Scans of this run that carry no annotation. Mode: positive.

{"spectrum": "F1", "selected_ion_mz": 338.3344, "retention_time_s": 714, "peak_list": {"93.0681": 51, "95.0840": 68, "97.0632": 49, "97.0995": 64, "100.0743": 67, "107.0840": 79, "109.0993": 55, "111.0795": 43, "111.1149": 29, "114.0899": 62, "121.0995": 75, "125.0941": 41, "135.1155": 100, "139.1105": 38, "149.1316": 62, "296.3298": 31, "303.3040": 34, "321.3162": 28}}

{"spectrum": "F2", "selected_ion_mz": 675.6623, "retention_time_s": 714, "peak_list": {"97.1001": 4, "111.1145": 5, "114.0901": 4, "121.0999": 4, "128.1056": 4, "135.1153": 7, "149.1314": 6, "163.1474": 5, "198.1843": 4, "212.1996": 5, "226.2157": 4, "254.2478": 4, "303.3029": 21, "304.3088": 4, "321.3142": 31, "322.3179": 6, "338.3406": 100, "339.3450": 23}}

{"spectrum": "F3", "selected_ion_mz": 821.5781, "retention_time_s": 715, "peak_list": {"91.0754": 55, "163.1094": 58, "184.0705": 100, "185.0757": 64, "342.2405": 55, "369.3368": 53, "377.2205": 59, "405.3531": 62, "483.3587": 75, "691.3868": 66, "778.4481": 53, "818.5246": 86, "819.5589": 77}}

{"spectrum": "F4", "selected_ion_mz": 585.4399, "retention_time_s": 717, "peak_list": {"107.0835": 48, "109.0998": 65, "121.0989": 64, "133.0998": 82, "135.1149": 86, "145.1001": 56, "147.1158": 65, "149.1308": 61, "159.1153": 87, "161.1313": 65, "173.1315": 68, "215.1784": 61, "259.2067": 53, "261.2207": 64, "307.2262": 100, "335.2586": 81, "493.4043": 61, "567.4390": 96}}

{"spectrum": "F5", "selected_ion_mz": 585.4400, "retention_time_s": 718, "peak_list": {"95.0837": 59, "109.0988": 63, "121.0998": 68, "131.0838": 56, "133.0997": 76, "135.1159": 92, "145.0997": 56, "147.1156": 88, "149.1317": 69, "159.1164": 76, "161.1319": 59, "173.1320": 76, "215.1786": 76, "261.2204": 61, "307.2270": 90, "335.2576": 100, "493.4035": 62, "567.4409": 85}}

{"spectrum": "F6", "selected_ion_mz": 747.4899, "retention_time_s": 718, "peak_list": {"109.0989": 11, "121.0995": 17, "133.1004": 14, "135.1162": 17, "145.0993": 10, "147.1152": 14, "159.1161": 13, "161.1328": 10, "173.1311": 13, "215.1785": 17, "233.1899": 16, "261.2204": 22, "307.2262": 100, "308.2303": 23, "335.2577": 65, "336.2617": 12, "585.4510": 27, "586.4534": 11}}

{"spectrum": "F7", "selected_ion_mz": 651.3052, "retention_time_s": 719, "peak_list": {"459.2141": 8, "473.2342": 6, "485.2314": 4, "503.2407": 4, "545.2615": 3, "549.2816": 7, "550.2903": 3, "559.2702": 100, "560.2745": 36, "561.2765": 6, "577.2808": 8, "587.2651": 23, "588.2658": 9, "591.2902": 5, "592.2975": 3, "619.2908": 57, "620.2965": 20, "621.2971": 5}}

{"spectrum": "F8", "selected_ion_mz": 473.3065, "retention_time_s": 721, "peak_list": {"249.0666": 19, "251.0533": 12, "305.1261": 42, "306.1424": 12, "308.1159": 6, "361.1929": 100, "362.1959": 35, "417.2579": 13}}

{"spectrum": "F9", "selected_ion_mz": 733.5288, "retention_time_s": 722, "peak_list": {"95.0830": 9, "133.1028": 8, "145.1003": 12, "149.1311": 9, "158.0786": 15, "161.1336": 9, "163.1451": 9, "173.1330": 9, "184.0752": 33, "201.1638": 11, "211.1445": 12, "215.1764": 20, "321.2560": 19, "322.2607": 9, "339.2686": 41, "414.3020": 100, "415.3000": 23, "623.4226": 9}}

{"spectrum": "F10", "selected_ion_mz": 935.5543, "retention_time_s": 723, "peak_list": {"491.2622": 11, "657.3348": 12, "769.3625": 4, "769.4877": 81, "770.4926": 19, "771.4064": 4, "933.1989": 4, "935.5677": 100}}

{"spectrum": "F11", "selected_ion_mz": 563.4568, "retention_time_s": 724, "peak_list": {"95.0835": 11, "109.1009": 30, "121.0998": 39, "133.1003": 13, "135.1184": 29, "145.0964": 11, "147.1150": 23, "149.1298": 21, "159.1159": 24, "173.1295": 24, "205.1956": 16, "215.1776": 68, "233.1913": 36, "234.1963": 11, "307.2254": 74, "308.2340": 17, "313.2719": 100, "314.2735": 13}}

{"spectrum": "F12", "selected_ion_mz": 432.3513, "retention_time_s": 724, "peak_list": {"91.0534": 2, "97.0978": 3, "135.0797": 6, "137.1325": 2, "147.0815": 3, "151.0750": 24, "152.0811": 7, "164.0835": 30, "165.0882": 5, "173.0993": 3, "177.0923": 5, "189.0903": 27, "190.0956": 5, "191.1056": 100, "192.1095": 18, "201.1211": 3, "203.1031": 9, "399.3086": 2}}

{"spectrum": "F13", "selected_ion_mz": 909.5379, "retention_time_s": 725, "peak_list": {"233.1900": 8, "283.0157": 11, "305.9775": 11, "307.2292": 12, "313.2731": 13, "365.1057": 10, "405.1258": 8, "491.2643": 18, "497.3022": 13, "653.3133": 100, "654.3114": 44, "659.3614": 35, "660.3669": 25, "747.4920": 15, "769.4871": 64, "770.4346": 10, "770.4943": 37, "771.5013": 9}}

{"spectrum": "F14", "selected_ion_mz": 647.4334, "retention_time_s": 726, "peak_list": {"135.1174": 7, "147.1138": 8, "161.0949": 6, "171.1180": 6, "173.1319": 8, "207.1366": 6, "277.1841": 14, "313.0904": 7, "313.2736": 19, "335.1078": 12, "335.1816": 100, "336.1855": 25, "391.2055": 87, "392.2093": 13, "519.4026": 17, "520.4078": 7, "645.3012": 6, "645.4943": 16}}

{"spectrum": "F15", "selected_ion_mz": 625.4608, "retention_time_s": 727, "peak_list": {"331.9524": 2, "393.9715": 4, "413.9767": 2, "415.9742": 3, "455.9869": 3, "475.9949": 4, "477.9900": 6, "540.0067": 15, "541.0069": 5, "558.0168": 6, "622.0289": 100, "623.0317": 41}}

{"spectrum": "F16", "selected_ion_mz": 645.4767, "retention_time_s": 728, "peak_list": {"145.0983": 28, "147.1176": 42, "175.1522": 37, "182.0786": 25, "183.0608": 38, "207.1340": 28, "225.2165": 27, "277.1740": 27, "333.2435": 32, "335.1842": 100, "336.1782": 40, "391.2070": 56, "517.3757": 41, "643.4456": 94}}

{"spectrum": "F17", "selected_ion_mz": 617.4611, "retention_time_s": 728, "peak_list": {"173.1248": 9, "197.1299": 9, "331.9557": 20, "335.2219": 26, "339.2500": 15, "393.9750": 21, "395.9623": 11, "413.9787": 18, "415.9689": 12, "455.9831": 19, "457.9936": 10, "475.9693": 9, "475.9982": 10, "477.9890": 38, "491.3872": 10, "540.0048": 100, "558.0203": 45, "561.2828": 30}}

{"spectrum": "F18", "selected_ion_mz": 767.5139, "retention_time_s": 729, "peak_list": {"119.0850": 18, "181.0862": 19, "184.0743": 37, "219.1725": 72, "257.1887": 32, "275.2019": 57, "307.2225": 29, "313.2707": 100, "314.2819": 35, "335.2513": 26, "349.2344": 33, "491.2585": 89, "492.2619": 18, "519.2950": 91, "587.4650": 71, "588.4805": 27, "653.4739": 20, "765.4630": 28}}

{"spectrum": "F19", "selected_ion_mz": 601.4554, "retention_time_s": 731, "peak_list": {"97.0682": 36, "135.1138": 41, "189.1625": 40, "193.0820": 35, "197.1246": 38, "203.1458": 30, "219.1726": 31, "221.1282": 33, "259.1616": 33, "277.0677": 32, "599.4204": 52, "599.4629": 100}}

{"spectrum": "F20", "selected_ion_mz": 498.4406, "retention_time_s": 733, "peak_list": {"196.2058": 30, "197.2088": 3, "208.2044": 100, "209.2064": 12, "226.2168": 12}}

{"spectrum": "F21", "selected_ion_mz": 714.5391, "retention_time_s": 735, "peak_list": {"121.1008": 2, "233.2271": 5, "245.2271": 3, "250.2529": 10, "251.2563": 4, "254.2467": 3, "262.2520": 100, "263.2555": 17, "272.2579": 7, "280.2625": 14, "281.2648": 3, "504.4738": 4, "516.4756": 11, "517.4819": 7, "518.4908": 6, "534.4850": 9, "535.4910": 5, "696.5444": 2}}

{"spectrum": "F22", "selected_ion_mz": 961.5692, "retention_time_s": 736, "peak_list": {"163.1085": 2, "263.2359": 2, "365.1145": 2, "681.3441": 8, "683.3602": 8, "684.3607": 4, "685.3629": 2, "734.5240": 3, "736.5342": 5, "737.5291": 2, "961.5825": 100}}

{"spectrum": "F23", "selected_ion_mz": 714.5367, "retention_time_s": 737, "peak_list": {"233.2239": 4, "245.2257": 4, "250.2527": 10, "262.2521": 100, "263.2555": 19, "264.2600": 2, "272.2566": 5, "280.2626": 11, "504.4773": 4, "516.4750": 15, "517.4792": 5, "518.4901": 4, "534.4871": 8, "535.4902": 4, "696.5410": 3}}

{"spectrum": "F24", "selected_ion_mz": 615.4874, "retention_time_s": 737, "peak_list": {"107.0849": 31, "109.1002": 33, "121.0996": 55, "123.1158": 37, "133.1006": 57, "135.1146": 40, "149.1323": 47, "161.1313": 39, "163.1489": 46, "173.1325": 36, "187.1429": 33, "261.2215": 69, "335.2574": 54, "337.2722": 100, "338.2741": 31, "541.4568": 37, "597.4828": 42, "598.4893": 50}}

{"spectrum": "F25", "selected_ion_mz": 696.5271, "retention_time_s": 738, "peak_list": {"245.2253": 3, "250.2530": 13, "251.2569": 4, "254.2458": 3, "262.2527": 100, "263.2549": 19, "264.2576": 3, "280.2611": 11, "516.4764": 11, "517.4763": 5, "518.4935": 5, "519.4943": 2, "534.4817": 2, "535.4915": 2, "622.0251": 2}}

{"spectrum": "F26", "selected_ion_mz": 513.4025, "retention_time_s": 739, "peak_list": {"119.0861": 13, "182.1254": 11, "195.0967": 11, "256.2630": 100, "257.2668": 18, "262.2502": 65, "283.2630": 49, "284.2643": 19, "511.2897": 26}}

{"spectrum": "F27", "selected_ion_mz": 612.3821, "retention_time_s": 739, "peak_list": {"107.0820": 11, "109.1004": 8, "121.1012": 10, "123.1157": 10, "147.1152": 9, "182.0482": 100, "183.0519": 12, "194.0483": 20, "196.0632": 33, "250.1125": 39, "261.2188": 13, "335.2562": 18, "337.2712": 17, "544.3339": 29, "545.3317": 10, "556.3281": 28, "557.3257": 8, "597.4888": 8}}

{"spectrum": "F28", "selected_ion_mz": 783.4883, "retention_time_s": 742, "peak_list": {"124.9990": 2, "184.0725": 100, "185.0744": 5, "505.2785": 5, "519.2922": 3, "783.4998": 22}}

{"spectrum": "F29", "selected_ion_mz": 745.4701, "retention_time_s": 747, "peak_list": {"171.9935": 11, "184.0729": 100, "195.0987": 9, "262.2520": 62, "263.2561": 10, "280.2626": 12, "307.2297": 9, "355.2001": 8, "414.2136": 30, "491.2624": 54, "492.2592": 18, "493.2817": 8, "495.2979": 26, "496.2912": 8, "534.4897": 13, "550.5175": 22, "551.5109": 10, "617.4571": 12}}

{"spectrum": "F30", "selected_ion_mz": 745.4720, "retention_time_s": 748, "peak_list": {"121.0983": 6, "147.1141": 6, "184.0720": 33, "185.0428": 6, "203.0466": 5, "244.2231": 5, "262.2556": 9, "306.3122": 7, "311.2580": 5, "324.3199": 6, "473.2980": 6, "491.2602": 100, "492.2615": 29, "495.2926": 47, "496.3006": 9, "550.5177": 11, "551.5145": 6, "583.4334": 5}}

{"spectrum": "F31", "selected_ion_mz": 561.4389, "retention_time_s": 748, "peak_list": {"121.0957": 12, "133.0987": 13, "135.1158": 23, "147.1157": 11, "149.1311": 16, "187.1465": 11, "201.1640": 14, "215.1778": 29, "219.2112": 13, "233.1876": 27, "247.1305": 30, "303.1555": 25, "307.2236": 20, "311.2553": 34, "312.2629": 12, "543.4454": 21, "559.3954": 100, "561.4468": 33}}

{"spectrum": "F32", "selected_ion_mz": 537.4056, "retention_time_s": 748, "peak_list": {"109.1027": 9, "145.0988": 10, "147.1133": 38, "148.1217": 14, "161.1306": 17, "171.1156": 43, "189.1227": 14, "207.1353": 35, "239.2323": 9, "256.2675": 12, "262.2519": 44, "263.2621": 14, "281.1723": 60, "282.2806": 25, "311.2896": 13, "313.2731": 100, "314.2756": 20, "519.4044": 22}}

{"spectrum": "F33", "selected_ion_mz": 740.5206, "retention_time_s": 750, "peak_list": {"184.0706": 19, "215.1766": 9, "233.1863": 7, "293.2188": 9, "307.2224": 20, "311.2555": 18, "312.2671": 6, "627.4528": 37, "628.4536": 16, "629.4561": 6, "630.4658": 7, "645.3975": 6, "646.4834": 6, "736.5298": 19, "737.4536": 10, "737.5346": 100, "738.4346": 7, "738.5361": 60}}

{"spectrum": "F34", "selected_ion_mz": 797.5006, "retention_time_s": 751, "peak_list": {"119.0816": 13, "121.0928": 10, "123.0388": 10, "125.0962": 13, "182.0071": 9, "184.0708": 60, "223.0988": 11, "237.1144": 11, "262.2519": 19, "271.1648": 9, "517.2766": 16, "519.2645": 12, "519.2914": 14, "538.5122": 25, "668.4879": 12, "736.5443": 10, "737.5445": 13, "795.4977": 100}}

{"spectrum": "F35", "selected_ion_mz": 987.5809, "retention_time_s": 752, "peak_list": {"399.2278": 25, "681.3452": 100, "682.3510": 35, "709.3798": 54, "710.3856": 25, "825.5516": 28}}

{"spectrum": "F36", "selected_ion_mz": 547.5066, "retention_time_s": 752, "peak_list": {"82.0727": 3, "135.1101": 4, "210.1841": 100, "211.1883": 10, "227.2100": 16, "489.4162": 3, "530.4927": 8, "545.4133": 7}}

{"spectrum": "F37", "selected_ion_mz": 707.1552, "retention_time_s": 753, "peak_list": {"184.0702": 100, "223.0600": 23, "224.0649": 23, "225.0597": 21, "285.0119": 22, "299.0605": 21, "300.0665": 17, "301.0591": 33, "355.0672": 25, "356.0684": 28, "357.0641": 61, "358.0692": 24, "359.0280": 17, "361.0249": 31, "373.0986": 15, "431.0901": 20, "595.4720": 34, "596.4738": 19}}

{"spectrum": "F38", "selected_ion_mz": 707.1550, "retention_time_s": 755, "peak_list": {"184.0708": 21, "223.0632": 48, "224.0630": 27, "225.0478": 27, "285.0107": 30, "287.0079": 39, "299.0621": 54, "300.0608": 31, "301.0593": 49, "355.0693": 70, "356.0709": 56, "357.0674": 100, "358.0680": 33, "359.0279": 36, "360.0292": 31, "361.0254": 47, "373.0960": 21, "431.0876": 19}}

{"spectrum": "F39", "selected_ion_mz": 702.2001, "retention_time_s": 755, "peak_list": {"167.0540": 12, "223.0631": 46, "224.0631": 9, "225.0427": 24, "281.0506": 10, "285.0090": 37, "297.0822": 9, "299.0620": 55, "300.0621": 13, "341.0157": 11, "355.0692": 100, "356.0700": 32, "357.0675": 16, "359.0279": 50, "360.0292": 14, "361.0261": 9, "371.1000": 18, "429.0880": 18}}

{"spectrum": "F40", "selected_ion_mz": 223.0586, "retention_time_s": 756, "peak_list": {"132.9562": 14, "137.9622": 10, "151.0223": 12, "169.0341": 21, "180.9783": 12, "189.0174": 8, "191.0010": 51, "192.9947": 16, "196.9828": 8, "197.9742": 14, "207.0308": 71, "208.0321": 15, "209.0107": 100, "210.0128": 35, "211.0095": 14}}

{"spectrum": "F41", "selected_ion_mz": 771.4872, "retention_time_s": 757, "peak_list": {"123.1134": 6, "179.1449": 8, "184.0714": 17, "277.1797": 5, "277.2065": 7, "313.2722": 13, "335.2607": 11, "351.2493": 5, "364.3229": 5, "471.3007": 9, "493.2749": 100, "494.2792": 27, "495.2792": 5, "519.2906": 70, "520.2945": 17, "589.4879": 6, "613.4453": 5, "769.4846": 10}}

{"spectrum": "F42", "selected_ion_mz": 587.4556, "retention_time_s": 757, "peak_list": {"119.0837": 39, "121.0991": 40, "133.0973": 37, "135.1161": 57, "145.1012": 40, "163.1474": 40, "187.1472": 41, "215.1769": 40, "243.2121": 36, "261.2209": 63, "262.2255": 44, "309.2445": 100, "311.2578": 42, "335.2567": 94, "495.4229": 38, "558.0157": 53, "569.4534": 89, "570.4528": 44}}

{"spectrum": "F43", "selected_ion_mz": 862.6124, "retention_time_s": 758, "peak_list": {"252.2677": 13, "264.2675": 100, "265.2696": 17, "266.2781": 2, "282.2752": 13, "490.4915": 3, "502.4946": 8, "503.4990": 2, "504.5149": 2, "520.5067": 33, "521.5097": 12, "522.5171": 2, "844.6183": 4}}

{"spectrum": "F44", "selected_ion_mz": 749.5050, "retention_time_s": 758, "peak_list": {"95.0840": 18, "109.1013": 22, "121.1018": 11, "133.1041": 11, "145.1041": 12, "163.1454": 11, "173.1356": 12, "217.1950": 11, "235.2069": 15, "261.2170": 27, "303.2327": 22, "309.2413": 100, "310.2439": 25, "335.2586": 44, "336.2578": 15, "369.2390": 12, "569.4510": 16, "587.4595": 13}}

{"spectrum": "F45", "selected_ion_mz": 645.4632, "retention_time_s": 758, "peak_list": {"125.0590": 7, "133.0983": 13, "135.1155": 7, "137.0582": 33, "161.0909": 10, "203.1799": 7, "231.1689": 11, "251.1209": 8, "277.1812": 46, "295.1835": 8, "303.1622": 6, "313.2710": 7, "333.1995": 20, "334.2052": 13, "389.2290": 33, "390.2305": 9, "643.4451": 9, "645.4714": 100}}

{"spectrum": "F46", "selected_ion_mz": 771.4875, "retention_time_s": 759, "peak_list": {"127.0362": 4, "135.1155": 3, "184.0726": 4, "185.0402": 3, "203.0504": 3, "217.1927": 3, "243.0863": 3, "309.2407": 9, "313.2728": 3, "335.2607": 3, "471.2953": 4, "491.2605": 4, "493.2759": 100, "494.2791": 28, "495.2817": 3, "519.2931": 58, "520.2955": 16, "521.3002": 5}}

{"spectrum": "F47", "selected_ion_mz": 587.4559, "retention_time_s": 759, "peak_list": {"95.0839": 46, "109.0995": 47, "121.0993": 55, "123.1160": 49, "133.1002": 61, "135.1148": 63, "145.0993": 46, "147.1160": 55, "149.1313": 71, "159.1155": 70, "161.1321": 47, "187.1472": 42, "259.2056": 44, "261.2198": 72, "309.2422": 93, "335.2569": 97, "495.4193": 58, "569.4547": 100}}

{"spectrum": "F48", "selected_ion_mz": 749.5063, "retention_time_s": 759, "peak_list": {"95.0829": 16, "121.1016": 15, "133.1014": 12, "135.1157": 10, "147.1159": 12, "149.1329": 12, "161.1316": 12, "217.1930": 23, "235.2051": 10, "261.2213": 23, "309.2424": 100, "310.2437": 30, "335.2583": 59, "336.2595": 20, "337.2731": 12, "369.2364": 10, "587.4655": 33, "588.4706": 11}}

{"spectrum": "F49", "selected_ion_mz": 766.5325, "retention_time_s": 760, "peak_list": {"123.1152": 9, "135.1148": 9, "173.1329": 9, "184.0739": 20, "217.1946": 15, "261.2198": 23, "277.2158": 13, "307.2191": 11, "309.2440": 100, "310.2443": 18, "313.2709": 12, "335.2594": 81, "336.2605": 20, "337.2686": 27, "493.2772": 10, "569.4629": 18, "570.4550": 14, "587.4639": 14}}

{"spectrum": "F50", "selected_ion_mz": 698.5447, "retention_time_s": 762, "peak_list": {"91.0521": 5, "165.1698": 4, "184.0765": 7, "225.0449": 6, "235.0898": 6, "237.1100": 5, "245.2373": 4, "250.2519": 12, "262.2504": 100, "263.2589": 13, "280.2693": 9, "313.2917": 7, "337.2718": 6, "355.0687": 5, "359.0252": 6, "500.4801": 7, "518.4947": 6, "695.5176": 7}}

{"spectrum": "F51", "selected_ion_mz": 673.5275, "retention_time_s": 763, "peak_list": {"125.0967": 9, "145.0991": 12, "177.1672": 8, "199.1472": 8, "201.1594": 8, "215.1812": 8, "245.1522": 19, "309.2573": 42, "310.2568": 16, "319.2398": 11, "321.2488": 8, "337.2528": 36, "338.2589": 12, "355.2625": 100, "356.2671": 23, "357.2803": 8, "373.2769": 10, "671.4753": 11}}

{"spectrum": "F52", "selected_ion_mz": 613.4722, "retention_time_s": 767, "peak_list": {"109.0988": 40, "123.1150": 26, "133.0991": 37, "135.1132": 50, "145.1007": 39, "147.1165": 37, "149.1326": 26, "159.1152": 41, "161.1309": 33, "173.1318": 30, "187.1467": 46, "189.1625": 25, "259.2031": 38, "261.2189": 50, "262.2253": 29, "333.2407": 30, "335.2561": 100, "595.4763": 36}}

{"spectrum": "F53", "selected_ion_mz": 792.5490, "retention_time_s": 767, "peak_list": {"109.1025": 5, "135.1129": 7, "149.1311": 4, "159.1225": 4, "173.1317": 4, "184.0741": 10, "243.2119": 4, "261.2223": 19, "262.2258": 7, "317.2473": 4, "333.2394": 4, "335.2585": 100, "336.2579": 32, "337.2718": 9, "401.2566": 6, "519.2926": 17, "595.4622": 5, "614.4909": 5}}

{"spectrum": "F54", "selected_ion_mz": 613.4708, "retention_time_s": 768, "peak_list": {"95.0840": 36, "109.0994": 43, "121.0995": 33, "133.0996": 33, "135.1155": 42, "145.1006": 37, "147.1155": 37, "149.1325": 38, "159.1150": 40, "161.1318": 39, "173.1299": 29, "187.1468": 40, "259.2050": 58, "261.2200": 59, "335.2576": 100, "337.2737": 43, "521.4351": 28, "595.4710": 62}}

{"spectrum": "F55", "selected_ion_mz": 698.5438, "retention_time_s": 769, "peak_list": {"250.2543": 6, "256.2644": 3, "262.2524": 100, "263.2563": 19, "264.2612": 2, "280.2628": 14, "281.2651": 3, "401.2647": 3, "500.4828": 3, "518.4954": 8, "680.5457": 3}}

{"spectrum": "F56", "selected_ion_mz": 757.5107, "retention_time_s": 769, "peak_list": {"95.0854": 5, "121.1011": 5, "133.1001": 7, "145.1008": 5, "159.1139": 8, "161.1328": 9, "184.0731": 100, "243.2079": 5, "259.2023": 5, "261.2227": 16, "277.1779": 5, "293.2062": 6, "301.2113": 5, "303.2300": 5, "335.2580": 22, "369.2383": 7, "387.2471": 5, "461.2825": 6}}

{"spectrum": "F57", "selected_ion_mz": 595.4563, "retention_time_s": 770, "peak_list": {"93.0712": 5, "95.0513": 3, "95.0842": 9, "109.0986": 4, "135.1137": 4, "171.1150": 3, "191.1108": 3, "282.2792": 4, "283.2597": 4, "299.0711": 3, "309.3229": 12, "310.3091": 100, "311.3090": 19, "312.3241": 11, "313.3261": 3, "327.3396": 11, "338.3419": 5, "593.6085": 4}}

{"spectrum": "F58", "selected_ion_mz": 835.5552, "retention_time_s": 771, "peak_list": {"95.0855": 8, "109.1010": 5, "121.1049": 5, "135.1177": 10, "149.1326": 5, "173.1334": 6, "184.0713": 33, "185.0716": 5, "259.1989": 8, "261.2178": 31, "317.2474": 5, "333.2403": 10, "335.2580": 100, "336.2617": 15, "337.2721": 10, "338.2789": 5, "595.4714": 16, "613.4842": 8}}

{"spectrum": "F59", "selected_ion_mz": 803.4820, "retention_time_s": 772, "peak_list": {"91.0358": 8, "121.1011": 13, "123.0415": 8, "125.0026": 9, "135.1135": 8, "184.0716": 98, "243.0110": 8, "261.2195": 9, "335.1454": 9, "335.2604": 29, "497.3123": 14, "520.2888": 16, "521.2956": 29, "522.3009": 11, "621.4776": 9, "799.5227": 37, "800.5298": 100, "801.5394": 17}}

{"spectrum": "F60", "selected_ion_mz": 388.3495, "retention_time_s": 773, "peak_list": {"105.0674": 6, "107.0510": 5, "107.0702": 20, "122.0962": 100, "123.1001": 14, "149.0094": 7, "171.0095": 5, "207.0405": 5}}

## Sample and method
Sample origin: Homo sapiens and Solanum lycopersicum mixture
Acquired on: maXis
Extract: 70/30 methanol/water, SPE Oasis HLB
Material: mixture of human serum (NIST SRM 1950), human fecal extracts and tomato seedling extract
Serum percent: 0
Title: Gradient benchmark dataset for ordination methods (q-TOF data only)
